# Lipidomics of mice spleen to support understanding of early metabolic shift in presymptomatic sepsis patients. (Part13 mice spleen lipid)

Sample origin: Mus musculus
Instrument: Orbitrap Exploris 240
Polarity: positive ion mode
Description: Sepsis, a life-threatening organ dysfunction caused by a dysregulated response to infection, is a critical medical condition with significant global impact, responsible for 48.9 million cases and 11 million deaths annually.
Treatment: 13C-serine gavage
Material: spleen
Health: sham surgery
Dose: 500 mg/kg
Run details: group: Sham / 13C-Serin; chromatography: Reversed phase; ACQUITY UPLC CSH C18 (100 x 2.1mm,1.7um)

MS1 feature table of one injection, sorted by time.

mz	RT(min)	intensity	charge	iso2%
712.514	4.81	2.0e6	-	-
698.498	4.82	2.2e6	1	-
703.215	4.83	1.6e6	-	-
612.163	4.85	1.3e6	-	-
704.212	4.86	1.4e6	-	-
838.559	4.86	1.2e6	1	-
912.196	4.86	8.8e5	1	84
630.193	4.86	4.0e5	1	-
875.652	4.86	3.4e5	-	-
751.619	4.87	2.6e6	1	14
376.313	4.87	1.5e6	2	-
573.126	4.87	5.8e5	1	-
821.533	4.87	2.7e5	-	-
588.454	4.88	2.9e5	-	-
282.905	4.90	2.8e5	-	-
745.154	4.93	2.9e6	-	-
746.154	4.93	2.4e6	-	-
747.153	4.93	1.8e6	1	26
783.110	4.93	1.8e6	1	70
818.236	4.93	7.2e5	1	71
864.575	4.94	1.4e6	1	16
804.226	4.94	1.0e6	1	52
788.197	4.94	4.1e5	-	-
789.197	4.94	3.4e5	-	-
730.245	4.96	3.5e5	-	-
645.476	4.97	1.2e6	2	-
705.212	4.97	5.9e5	-	-
430.653	4.97	5.5e5	3	-
752.546	4.97	5.1e5	1	-
696.484	4.98	4.5e5	1	-
864.232	4.98	4.0e5	1	63
802.162	4.98	4.0e5	1	37
519.139	5.01	3.0e6	1	30
503.108	5.01	1.5e6	1	28
624.255	5.01	4.8e5	-	-
625.256	5.02	3.1e5	1	-
686.181	5.02	3.1e5	-	-
878.570	5.05	5.8e5	1	16
819.240	5.05	3.9e5	-	-
656.190	5.05	2.5e5	1	41
596.223	5.06	4.0e5	-	-
912.197	5.08	5.4e5	1	71
805.557	5.08	3.1e5	-	-
448.391	5.10	3.0e5	1	-
470.369	5.10	2.5e5	-	-
566.213	5.11	1.1e6	1	31
822.147	5.11	7.6e5	1	66
469.365	5.11	4.3e5	-	-
675.544	5.11	2.8e5	1	-
429.373	5.12	1.0e6	1	7
972.164	5.12	7.9e5	1	93
840.575	5.13	1.1e6	1	17
1028.227	5.13	2.8e5	1	88
700.253	5.14	3.0e5	1	43
595.137	5.15	7.4e5	1	38
797.533	5.15	4.4e5	1	14
672.220	5.15	2.5e5	1	46
814.559	5.16	1.6e6	1	13
684.454	5.16	3.1e5	1	-
535.170	5.17	1.6e6	1	30
552.197	5.17	8.5e5	1	30
778.538	5.19	5.1e5	1	12
599.365	5.19	2.7e5	1	-
926.249	5.21	1.1e6	1	73
672.454	5.21	4.3e5	1	15
788.543	5.21	2.8e5	1	-
678.507	5.24	4.0e5	1	-
650.471	5.24	2.9e5	1	-
707.112	5.26	4.2e5	1	49
669.155	5.27	2.6e6	1	47
714.214	5.27	5.8e5	1	48
645.476	5.27	2.8e5	2	-
1007.301	5.28	3.3e5	-	-
780.553	5.29	7.1e5	1	-
776.196	5.29	4.4e5	1	-
667.177	5.29	2.6e5	1	-
822.148	5.29	2.4e5	1	65
818.242	5.31	2.7e6	1	62
672.166	5.31	1.2e6	1	53
745.154	5.31	1.0e6	1	63
788.196	5.31	5.1e5	1	-
224.128	5.32	9.2e5	-	-
701.559	5.33	1.3e6	1	13
446.121	5.33	5.1e5	-	-
612.200	5.34	3.2e6	1	41
462.147	5.34	1.9e6	1	24
447.118	5.34	3.0e5	-	-
795.514	5.34	2.4e5	-	-
790.559	5.35	1.5e6	1	16
773.532	5.35	6.1e5	1	-
808.512	5.39	1.8e6	1	20
804.553	5.39	1.1e6	1	-
426.431	5.39	5.4e5	1	-
804.266	5.39	4.6e5	-	-
706.211	5.39	2.9e5	-	-
360.363	5.40	5.1e5	-	-
468.389	5.40	3.1e5	-	-
730.246	5.40	2.9e5	-	-
685.259	5.40	2.7e5	-	-
727.305	5.41	9.9e5	1	26
